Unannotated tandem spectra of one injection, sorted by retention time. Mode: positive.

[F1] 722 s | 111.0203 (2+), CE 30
m/z  intensity
55.0550  0.080
68.0502  0.046
69.0705  0.282
83.0608  0.038
87.0044  1.000
87.5060  0.080
88.0046  0.311
88.5033  0.199
89.0022  0.070
96.0096  0.336
97.0098  0.601
97.5083  0.046
98.0076  0.103
98.5123  0.148
99.5123  0.075
100.0113  0.042
106.0149  0.080
108.5178  0.038
113.9639  0.249
115.9643  0.106
131.9742  0.190
133.9744  0.061

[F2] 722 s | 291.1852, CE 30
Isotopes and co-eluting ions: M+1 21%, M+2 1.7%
m/z  intensity
248.1299  0.019
291.1852  1.000

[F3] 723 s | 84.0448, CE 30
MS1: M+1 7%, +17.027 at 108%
m/z  intensity
56.0502  0.172
84.0448  1.000

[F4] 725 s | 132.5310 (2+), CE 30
m/z  intensity
86.0968  1.000
87.1001  0.065
88.0046  0.434
89.0023  0.306
97.0098  0.820
97.5119  0.057
98.0075  0.661
98.5081  0.053
99.0061  0.062
99.5124  0.429
100.0146  0.053
100.5101  0.357
106.0150  0.134
107.0127  0.123
108.5176  0.230
109.5154  0.201
111.0203  0.073
112.0180  0.071
115.9642  0.103
117.9596  0.079
135.9700  0.069
138.9799  0.051

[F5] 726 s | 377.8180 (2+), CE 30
m/z  intensity
84.0812  0.246
102.0916  0.211
123.1169  0.204
166.1590  0.037
234.1774  1.000
234.6789  0.225
284.1853  0.130
288.2903  0.069
302.1957  0.270
303.2005  0.036
406.2945  0.036
424.3051  0.058

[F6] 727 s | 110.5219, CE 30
m/z  intensity
55.0550  0.064
68.0501  0.042
69.0705  0.199
77.9991  0.051
87.0044  1.000
88.0046  0.256
96.0096  0.352
97.0098  0.392
105.0147  0.030
106.0149  0.073

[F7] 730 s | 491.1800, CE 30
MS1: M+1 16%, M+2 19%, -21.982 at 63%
m/z  intensity
65.8884  0.060
81.0704  0.127
95.0861  0.146
100.9857  0.067
155.0106  0.154
336.2420  0.080
337.2740  0.147
455.2073  0.134
491.1797  1.000

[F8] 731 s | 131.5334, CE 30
m/z  intensity
78.9991  0.034
85.0481  0.055
86.0968  0.663
87.0044  0.177
88.0046  0.514
89.0023  0.135
96.0096  0.060
97.0098  1.000
98.0074  0.258
100.0145  0.031
106.0150  0.156
107.0126  0.041
111.0203  0.096
113.9637  0.032
115.9642  0.128
116.9721  0.043
117.9596  0.031

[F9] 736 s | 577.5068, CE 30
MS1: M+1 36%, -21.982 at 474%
m/z  intensity
57.0706  0.010
67.0548  0.009
69.0704  0.006
71.0859  0.008
81.0703  0.011
83.0859  0.008
85.1015  0.008
95.0860  0.012
109.1013  0.007
577.5087  1.000

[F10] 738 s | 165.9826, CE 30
m/z  intensity
120.0808  1.000
131.0490  0.034
142.9668  0.139

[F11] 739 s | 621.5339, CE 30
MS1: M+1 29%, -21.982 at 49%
m/z  intensity
69.0562  0.019
69.0606  0.037
184.0732  0.015
621.5349  1.000

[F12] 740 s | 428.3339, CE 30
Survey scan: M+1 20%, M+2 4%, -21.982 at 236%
m/z  intensity
428.2125  0.005
428.3342  1.000
428.4571  0.006

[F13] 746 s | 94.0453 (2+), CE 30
m/z  intensity
53.0393  0.209
53.9983  0.117
54.0346  0.258
59.5217  0.068
67.0549  0.125
68.5270  0.065
71.0297  1.000
71.5304  0.097
78.0374  0.077
80.0348  0.488
80.5355  0.085
82.5375  0.337
91.0546  0.462
91.5427  0.081
92.0579  0.074
94.0454  0.055
105.0448  0.115

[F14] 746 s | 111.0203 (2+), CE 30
m/z  intensity
55.0549  0.080
68.0501  0.056
69.0705  0.269
77.9994  0.050
87.0044  1.000
87.5059  0.064
88.0046  0.361
88.5035  0.307
89.0023  0.079
96.0096  0.348
97.0098  0.714
97.5086  0.076
98.0075  0.129
98.5123  0.210
99.5127  0.088
106.0149  0.110
108.5180  0.085
113.9639  0.305
115.9641  0.147
116.9723  0.047
131.9741  0.225
133.9745  0.092

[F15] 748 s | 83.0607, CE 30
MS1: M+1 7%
m/z  intensity
55.0549  0.193
56.0502  1.000
74.0970  0.069
83.0608  0.401

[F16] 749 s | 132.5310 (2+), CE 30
m/z  intensity
86.0968  0.806
88.0046  0.516
89.0023  0.411
97.0098  1.000
97.5118  0.077
98.0075  0.770
98.5086  0.065
99.0060  0.070
99.5124  0.505
100.0149  0.058
100.5101  0.453
106.0149  0.183
107.0127  0.142
108.5177  0.271
109.5154  0.254
111.0205  0.068
112.0178  0.055
115.9642  0.136
117.9595  0.100
135.9700  0.075
138.9798  0.067
140.9754  0.059

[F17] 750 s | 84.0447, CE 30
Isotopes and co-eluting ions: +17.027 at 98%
m/z  intensity
55.0549  0.006
56.0502  0.177
57.0341  0.010
84.0448  1.000

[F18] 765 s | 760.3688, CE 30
m/z  intensity
135.0804  0.510
156.0653  0.065
173.0959  0.062
184.0732  0.521
185.0770  0.056
209.1171  1.000
210.1202  0.056
290.1385  0.180
458.2170  0.241

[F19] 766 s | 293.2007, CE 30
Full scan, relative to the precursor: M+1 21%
m/z  intensity
221.1063  0.023
293.2008  1.000

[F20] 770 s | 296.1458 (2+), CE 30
m/z  intensity
57.0706  0.390
67.0548  0.106
69.0703  0.112
71.0861  0.399
81.0703  0.165
83.0859  0.155
85.1018  0.171
95.0859  0.284
99.0806  0.103
109.1014  0.115
165.5238  0.103
166.0649  0.159
183.0916  0.719
184.0982  0.302
185.1073  0.144
197.1075  0.573
211.1226  0.113
256.0024  0.327
256.2633  1.000
277.2163  0.196
312.0283  0.125
330.0398  0.244

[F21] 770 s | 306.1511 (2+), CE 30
m/z  intensity
57.2077  0.450
81.7895  0.582
92.6709  0.764
95.0859  1.000
101.2034  0.506
102.8029  0.529
131.8083  0.683
223.7565  0.563
230.3953  0.606
234.7009  0.637
372.7941  0.598
396.3253  0.675

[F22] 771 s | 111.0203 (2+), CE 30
m/z  intensity
55.0552  0.075
68.0503  0.031
69.0704  0.318
87.0044  1.000
87.5060  0.060
88.0046  0.561
88.5033  0.325
89.0027  0.072
96.0096  0.338
97.0098  0.898
97.5086  0.097
98.0074  0.172
98.5124  0.117
99.5124  0.103
106.0150  0.167
108.5177  0.093
113.9639  0.293
115.9641  0.217
116.9725  0.051
131.9744  0.164
133.9745  0.113
135.9702  0.031

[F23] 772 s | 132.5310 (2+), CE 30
m/z  intensity
86.0968  0.598
88.0046  0.574
89.0023  0.465
97.0098  1.000
97.5122  0.060
98.0075  0.826
98.5081  0.059
99.0063  0.078
99.5125  0.508
100.0148  0.058
100.5102  0.457
106.0150  0.167
107.0126  0.135
108.5177  0.333
109.5154  0.271
111.0203  0.087
112.0179  0.072
115.9642  0.146
117.9597  0.097
135.9698  0.088
138.9799  0.071
140.9754  0.066

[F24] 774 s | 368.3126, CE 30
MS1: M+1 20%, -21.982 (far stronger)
m/z  intensity
368.2160  0.007
368.3131  1.000
368.4080  0.006

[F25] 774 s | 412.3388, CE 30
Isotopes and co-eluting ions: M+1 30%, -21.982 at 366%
m/z  intensity
184.0732  0.008
412.3393  1.000

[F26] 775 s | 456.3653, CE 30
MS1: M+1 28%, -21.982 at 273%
m/z  intensity
50.7052  0.015
50.7079  0.041
184.0734  0.016
456.3657  1.000

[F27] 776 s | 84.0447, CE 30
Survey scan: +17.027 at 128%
m/z  intensity
56.0502  0.176
84.0448  1.000

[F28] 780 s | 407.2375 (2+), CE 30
m/z  intensity
57.0706  0.214
67.0550  0.063
71.0860  0.184
81.0704  0.101
83.0860  0.115
85.1017  0.243
86.0970  0.213
92.6755  0.068
95.0858  0.244
105.0701  0.096
109.1014  0.082
137.1325  0.061
184.0732  1.000
219.1723  0.059
264.2679  0.375
335.1659  0.207
336.1702  0.069
360.3215  0.061
471.1604  0.077
688.1292  0.062
736.0477  0.061
779.3232  0.058

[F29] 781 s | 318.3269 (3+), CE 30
m/z  intensity
71.0860  0.109
81.0703  0.035
83.0859  0.033
85.1016  0.078
86.1048  0.022
88.0761  0.092
89.0792  0.030
95.0858  0.068
97.1013  0.023
104.1071  0.029
106.0865  0.379
107.0898  0.110
109.1012  0.039
240.0991  0.096
256.0240  0.044
256.2628  0.059
274.0339  0.023
314.0295  0.112
316.0247  0.048
318.3271  1.000
332.0405  0.095
334.0354  0.060

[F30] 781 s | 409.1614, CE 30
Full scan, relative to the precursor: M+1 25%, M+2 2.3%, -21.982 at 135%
m/z  intensity
184.0728  0.010
210.1849  0.010
289.1041  0.012
409.1619  1.000

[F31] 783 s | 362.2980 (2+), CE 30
m/z  intensity
57.0706  0.394
67.0548  0.137
81.0704  0.202
85.0652  0.350
102.0916  0.118
123.1168  0.539
140.1432  0.246
184.1332  0.331
202.1072  0.779
283.2627  0.866
283.7242  0.136
284.2662  0.158
299.3140  0.104
300.2884  0.107
302.1957  0.258
312.2529  1.000
312.7539  0.439
324.2166  0.150
340.3206  0.978
341.2431  0.201
341.3238  0.210
583.4688  0.191

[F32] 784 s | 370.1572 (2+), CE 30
m/z  intensity
57.0707  0.554
67.0547  0.065
69.0704  0.073
71.0861  0.577
81.0704  0.224
83.0861  0.101
85.0288  0.091
85.1016  0.308
92.6747  0.096
95.0859  0.468
97.1017  0.207
109.1012  0.293
121.4472  0.062
184.0734  0.246
270.2801  0.084
285.0089  0.070
332.9689  0.072
334.9669  0.124
352.3561  0.061
390.9937  1.000
391.9937  0.098
392.9890  0.293

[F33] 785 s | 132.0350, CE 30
m/z  intensity
78.9993  0.045
86.0968  0.285
88.0046  0.567
89.0023  0.249
97.0098  1.000
98.0075  0.453
100.0139  0.036
106.0150  0.149
107.0127  0.073
111.0203  0.095
112.0180  0.044
115.9642  0.131
116.9722  0.041
117.9597  0.052

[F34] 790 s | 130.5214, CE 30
m/z  intensity
78.9992  0.039
84.0448  1.000
84.0812  0.049
85.0481  0.062
87.0044  0.368
88.0046  0.492
96.0096  0.099
97.0098  0.913
106.0150  0.160
111.0203  0.110
113.9637  0.061
115.9642  0.112
116.9720  0.036

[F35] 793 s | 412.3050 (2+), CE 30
m/z  intensity
69.0707  0.115
71.0862  0.111
81.0706  0.270
83.0862  0.111
95.0860  0.077
97.1019  0.069
102.0917  0.091
123.1169  0.531
140.1435  0.074
145.0493  0.085
184.0741  0.281
184.1335  0.231
202.1075  1.000
203.1116  0.076
283.2629  0.492
312.2526  0.543
312.7562  0.271
336.2433  0.070
340.3205  0.818
341.2420  0.090
341.3254  0.199
396.3203  0.088

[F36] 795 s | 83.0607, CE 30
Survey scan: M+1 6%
m/z  intensity
55.0550  0.076
56.0502  1.000
59.0498  0.064
74.0969  0.060
83.0608  0.294

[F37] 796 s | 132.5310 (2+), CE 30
m/z  intensity
86.0968  0.370
88.0046  0.602
89.0023  0.467
97.0098  1.000
97.5120  0.073
98.0075  0.813
98.5084  0.059
99.0061  0.065
99.5125  0.573
100.5101  0.467
106.0150  0.185
107.0126  0.142
108.5176  0.308
109.5153  0.272
111.0203  0.087
112.0180  0.070
115.9642  0.156
116.9722  0.050
117.9596  0.108
135.9699  0.084
138.9799  0.070
140.9753  0.068

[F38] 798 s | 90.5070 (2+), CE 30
m/z  intensity
55.0549  0.036
70.0657  0.049
72.0813  1.000
73.0846  0.054

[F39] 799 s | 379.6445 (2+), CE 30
m/z  intensity
57.0706  0.107
69.0705  0.066
81.0702  0.177
92.6727  0.175
95.0857  0.088
105.0339  0.095
123.1168  0.199
133.0650  0.087
135.0802  0.218
184.0733  0.331
202.1075  0.224
209.1178  0.105
219.1746  0.067
314.6017  0.301
315.1020  0.080
351.6197  1.000
352.1209  0.413
352.6171  0.306
368.3517  0.074
372.1340  0.358
372.6356  0.165
373.1319  0.164

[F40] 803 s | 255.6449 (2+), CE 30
m/z  intensity
57.0706  0.464
67.0548  0.086
69.0705  0.069
71.0861  0.385
81.0703  0.150
83.0860  0.124
85.1016  0.250
95.0858  0.264
97.1015  0.074
109.1013  0.141
123.1169  0.060
158.9821  0.086
159.9902  0.095
166.9845  0.098
175.9849  0.138
187.9847  0.083
188.0005  0.116
190.0007  1.000
191.0034  0.060
191.9960  0.207
208.0111  0.195
231.0271  0.084

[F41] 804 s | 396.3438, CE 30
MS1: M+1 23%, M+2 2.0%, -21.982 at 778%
m/z  intensity
396.2370  0.006
396.3443  1.000
396.4520  0.007

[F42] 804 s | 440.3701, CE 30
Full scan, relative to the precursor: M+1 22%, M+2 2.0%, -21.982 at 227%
m/z  intensity
440.2442  0.006
440.3705  1.000
440.4977  0.007

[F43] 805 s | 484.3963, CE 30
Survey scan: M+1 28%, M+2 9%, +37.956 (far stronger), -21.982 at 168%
m/z  intensity
53.9341  0.006
104.1072  0.012
184.0736  0.008
313.2717  0.006
484.3968  1.000

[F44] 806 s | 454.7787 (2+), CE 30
m/z  intensity
71.0861  0.101
81.0704  0.085
83.0860  0.083
85.1016  0.074
86.0968  0.214
95.0857  0.113
104.1072  0.611
109.1012  0.076
166.5233  0.071
184.0732  0.818
189.0052  0.154
203.0209  0.125
209.0836  0.087
240.0991  1.000
288.6381  0.092
289.1407  0.064
313.2732  0.542
314.0291  0.249
314.2749  0.085
332.0396  0.071
504.3441  0.196
506.3603  0.086

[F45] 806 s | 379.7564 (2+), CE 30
m/z  intensity
57.0706  1.000
67.0549  0.216
69.0705  0.196
71.0861  0.962
72.0813  0.507
81.0703  0.420
83.0859  0.406
85.1016  0.673
95.0858  0.785
97.1014  0.215
109.1013  0.352
123.1170  0.137
241.0212  0.432
264.2673  0.189
313.2734  0.501
335.2591  0.125
387.2024  0.171
403.2137  0.312
405.2143  0.723
406.2158  0.249
407.2092  0.217
461.2410  0.143

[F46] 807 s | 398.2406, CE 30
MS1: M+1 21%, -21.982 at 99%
m/z  intensity
397.3481  0.022
398.1321  0.007
398.1545  0.005
398.2410  1.000
398.3505  0.011

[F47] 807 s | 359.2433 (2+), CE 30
m/z  intensity
57.0706  0.193
71.0861  0.063
85.1017  0.060
92.6728  0.049
95.0860  0.058
105.0700  0.063
122.0965  0.068
174.9722  0.048
183.0499  0.158
199.0451  0.641
200.0457  0.118
222.0609  0.051
223.1178  0.127
237.0971  0.043
239.1125  0.269
240.1140  0.095
255.1075  1.000
256.1087  0.283
257.1059  0.071
278.1235  0.044
279.1808  0.060
318.9203  0.097

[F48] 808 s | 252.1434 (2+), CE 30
m/z  intensity
57.0706  0.581
67.0551  0.112
69.0704  0.139
71.0861  0.522
81.0703  0.179
83.0861  0.169
85.1016  0.280
92.6715  0.089
95.0858  0.352
98.9848  0.125
109.1012  0.239
123.1173  0.089
144.9828  0.113
159.9820  0.258
167.9989  0.099
170.9980  0.466
182.9986  0.091
201.0086  1.000
202.0098  0.128
211.1443  0.120
219.0190  0.185
224.0248  0.118

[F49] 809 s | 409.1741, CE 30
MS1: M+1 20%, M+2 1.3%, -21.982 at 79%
m/z  intensity
184.0728  0.008
409.1745  1.000

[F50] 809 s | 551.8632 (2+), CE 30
m/z  intensity
81.0703  0.243
83.0860  0.179
85.1015  0.173
86.0967  0.124
93.0701  0.071
95.0858  0.390
97.1015  0.128
104.1072  0.728
109.1014  0.236
123.1170  0.196
184.0731  1.000
185.0764  0.071
215.9562  0.117
271.9826  0.314
273.9780  0.102
313.2730  0.289
331.1301  0.103
454.1869  0.078
473.1567  0.160
474.1614  0.076
510.2101  0.099
575.5012  0.090

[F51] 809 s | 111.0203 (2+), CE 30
m/z  intensity
55.0550  0.122
68.0501  0.096
69.0705  0.368
87.0045  0.432
88.0046  0.583
88.5033  0.396
89.0023  0.089
96.0095  0.087
97.0098  1.000
97.5083  0.136
98.0074  0.163
98.5121  0.040
99.5123  0.130
106.0149  0.165
108.5175  0.132
113.9638  0.113
115.9643  0.209
116.9621  0.033
116.9721  0.040
131.9740  0.033
133.9745  0.118

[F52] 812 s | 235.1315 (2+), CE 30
m/z  intensity
57.0706  0.419
71.0862  0.326
81.0704  0.152
92.6718  0.187
92.6771  0.113
95.0858  0.370
150.9896  0.218
161.9674  0.123
162.9750  0.345
164.9838  0.170
166.9843  0.147
170.9792  0.428
177.0543  0.160
188.0000  0.187
190.0005  0.136
193.1222  1.000
193.9947  0.142
194.0812  0.416
194.1263  0.144
194.9793  0.451
258.7923  0.105
342.4370  0.106

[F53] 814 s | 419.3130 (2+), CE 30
m/z  intensity
71.0860  0.089
81.0704  0.075
85.1018  0.033
92.6736  0.166
117.0545  0.100
119.0856  1.000
120.0889  0.969
121.0923  0.328
122.0953  0.037
123.1169  0.108
135.0800  0.043
149.0233  0.038
155.0103  0.095
159.0653  0.035
184.0731  0.193
191.1060  0.035
202.1068  0.037
216.1224  0.151
269.0330  0.035
283.2622  0.034
340.3201  0.126
356.3518  0.074

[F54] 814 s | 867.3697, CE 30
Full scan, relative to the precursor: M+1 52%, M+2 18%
m/z  intensity
184.0732  0.083
453.1671  1.000
454.1702  0.122

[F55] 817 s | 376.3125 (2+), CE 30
m/z  intensity
57.0706  0.044
62.0607  0.169
81.0704  0.118
84.0811  0.050
95.0858  0.038
102.0916  1.000
103.0948  0.050
123.1168  0.509
124.1203  0.040
128.1071  0.044
234.1772  0.050
302.1958  0.309
303.1996  0.046
311.2940  0.313
312.2970  0.071
368.3517  0.532
369.3549  0.139
376.3128  0.076
424.3051  0.036
441.3311  0.054
568.4568  0.114
569.4597  0.044

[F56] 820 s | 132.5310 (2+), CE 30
m/z  intensity
86.0968  0.405
88.0046  0.522
89.0023  0.429
97.0098  1.000
98.0075  0.789
98.5083  0.052
99.0058  0.055
99.5125  0.543
100.0146  0.057
100.5101  0.459
101.5088  0.051
106.0150  0.161
107.0127  0.136
108.5176  0.302
109.5153  0.268
111.0203  0.088
112.0180  0.079
115.9642  0.133
117.9596  0.105
135.9699  0.086
138.9798  0.073
140.9751  0.055

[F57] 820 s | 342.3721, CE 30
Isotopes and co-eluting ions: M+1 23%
m/z  intensity
57.0706  0.020
71.0861  0.017
81.0703  0.005
85.1015  0.012
95.0859  0.009
97.1014  0.005
174.1852  0.013
184.0732  0.017
230.2473  0.009
262.2526  0.006
272.2953  0.008
283.2626  0.020
301.1407  0.011
342.3726  1.000

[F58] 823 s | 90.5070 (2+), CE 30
m/z  intensity
55.0550  0.035
70.0657  0.053
72.0813  1.000
73.0847  0.062

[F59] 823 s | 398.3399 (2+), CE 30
m/z  intensity
57.0707  0.067
69.0704  0.044
71.0859  0.068
81.0704  0.053
85.1017  0.055
86.0968  0.102
95.0860  0.060
109.1013  0.075
147.1165  0.057
161.1322  0.042
166.0860  0.103
184.0731  1.000
185.0764  0.047
257.1277  0.213
264.2682  0.479
265.2712  0.099
280.1909  0.095
298.3108  0.061
325.2276  0.056
356.2453  0.288
369.2528  0.162
381.2546  0.091

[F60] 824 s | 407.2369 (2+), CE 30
m/z  intensity
57.0707  0.150
67.0549  0.063
69.0704  0.096
71.0861  0.149
81.0703  0.135
83.0859  0.091
85.1015  0.089
86.0969  0.068
92.6726  0.051
95.0858  0.132
97.1015  0.083
109.1014  0.062
136.0425  0.033
184.0731  1.000
185.0762  0.030
264.2683  0.287
360.3226  0.106

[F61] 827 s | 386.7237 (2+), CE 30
m/z  intensity
57.0706  0.236
67.0548  0.114
69.0704  0.105
71.0861  0.123
81.0703  0.136
83.0859  0.110
91.0545  0.080
92.6742  0.110
93.0701  0.120
95.0859  0.320
105.0700  0.364
107.0853  0.079
109.1012  0.115
119.0498  0.089
131.0856  0.088
184.0733  1.000
185.0777  0.085
189.0058  0.112
264.2679  0.428
265.2719  0.099
333.2784  0.106
368.2623  0.088

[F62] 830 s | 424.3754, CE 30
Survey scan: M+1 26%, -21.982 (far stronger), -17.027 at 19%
m/z  intensity
184.0730  0.018
424.3756  1.000

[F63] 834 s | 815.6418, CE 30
m/z  intensity
86.0968  0.055
184.0732  1.000
185.0767  0.124

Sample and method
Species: Mus musculus
Instrument: Thermo Q Exactive Orbitrap
Study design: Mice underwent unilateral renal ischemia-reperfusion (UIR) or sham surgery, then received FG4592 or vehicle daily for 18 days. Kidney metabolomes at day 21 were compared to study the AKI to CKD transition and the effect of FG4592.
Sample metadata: material: kidney; treatment: unilateral ischemia-reperfusion (UIR); time: day 21 after surgery; strain: C57BL/6; method: positive mode
Project: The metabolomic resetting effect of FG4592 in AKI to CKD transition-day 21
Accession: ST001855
